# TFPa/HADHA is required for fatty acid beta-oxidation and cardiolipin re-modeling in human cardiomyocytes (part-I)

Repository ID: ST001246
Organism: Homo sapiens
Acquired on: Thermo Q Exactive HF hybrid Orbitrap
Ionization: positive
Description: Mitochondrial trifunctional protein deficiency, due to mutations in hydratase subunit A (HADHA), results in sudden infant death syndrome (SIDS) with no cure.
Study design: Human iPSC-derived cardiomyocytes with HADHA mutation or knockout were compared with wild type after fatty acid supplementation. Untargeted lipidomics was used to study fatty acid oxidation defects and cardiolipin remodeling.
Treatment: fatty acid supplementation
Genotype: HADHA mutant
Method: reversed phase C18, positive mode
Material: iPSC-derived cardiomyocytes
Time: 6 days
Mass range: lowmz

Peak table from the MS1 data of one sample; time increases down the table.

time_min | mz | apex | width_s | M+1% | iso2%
4.49 | 815.543 | 1.8e5 | 3 | 101 | -
4.49 | 790.535 | 1.7e5 | 4 | 121 | -
4.49 | 367.267 | 5.6e5 | 24 | - | -
4.49 | 900.602 | 2.6e5 | 3 | 46 | -
4.49 | 799.549 | 2.4e5 | 3 | - | -
4.49 | 602.522 | 1.9e5 | 2 | - | -
4.49 | 843.512 | 1.8e5 | 3 | - | -
4.49 | 844.520 | 1.7e5 | 2 | - | -
4.49 | 769.498 | 1.7e5 | 3 | - | -
4.50 | 778.536 | 1.6e6 | 7 | 49 | -
4.50 | 832.585 | 1.4e6 | 3 | 52 | 16
4.50 | 738.507 | 7.2e5 | 4 | 42 | -
4.50 | 816.576 | 6.8e5 | 3 | 35 | -
4.50 | 363.289 | 4.3e5 | 4 | 27 | -
4.50 | 381.283 | 3.9e5 | 21 | - | -
4.50 | 821.530 | 3.6e5 | 4 | 72 | -
4.50 | 414.269 | 3.6e5 | 14 | - | -
4.50 | 842.590 | 3.5e5 | 4 | 53 | -
4.50 | 764.545 | 2.7e5 | 2 | 42 | -
4.50 | 464.410 | 2.6e5 | 2 | - | -
4.50 | 575.503 | 2.5e5 | 4 | 46 | -
4.50 | 786.528 | 2.1e5 | 8 | 56 | 59
4.50 | 371.240 | 2.1e5 | 7 | - | -
4.50 | 767.563 | 2.0e5 | 3 | - | -
4.50 | 836.494 | 2.0e5 | 3 | 59 | 25
4.50 | 189.135 | 1.6e5 | 5 | - | -
4.50 | 492.441 | 1.6e5 | 3 | - | -
4.51 | 214.101 | 7.3e5 | 11 | - | -
4.51 | 212.074 | 2.9e5 | 130 | - | -
4.51 | 130.165 | 1.7e5 | 5 | - | -
4.52 | 135.084 | 4.2e5 | 14 | - | -
4.52 | 847.546 | 2.2e5 | 3 | - | -
4.52 | 313.274 | 6.2e5 | 3 | 20 | -
4.52 | 1046.659 | 5.9e5 | 3 | 60 | 26
4.52 | 771.515 | 4.9e5 | 3 | 38 | -
4.52 | 766.560 | 4.9e5 | 4 | - | -
4.52 | 749.533 | 4.1e5 | 3 | 45 | -
4.52 | 793.496 | 1.9e5 | 3 | 61 | 25
4.53 | 478.389 | 1.3e6 | 23 | 32 | -
4.53 | 1024.677 | 3.8e5 | 3 | 69 | -
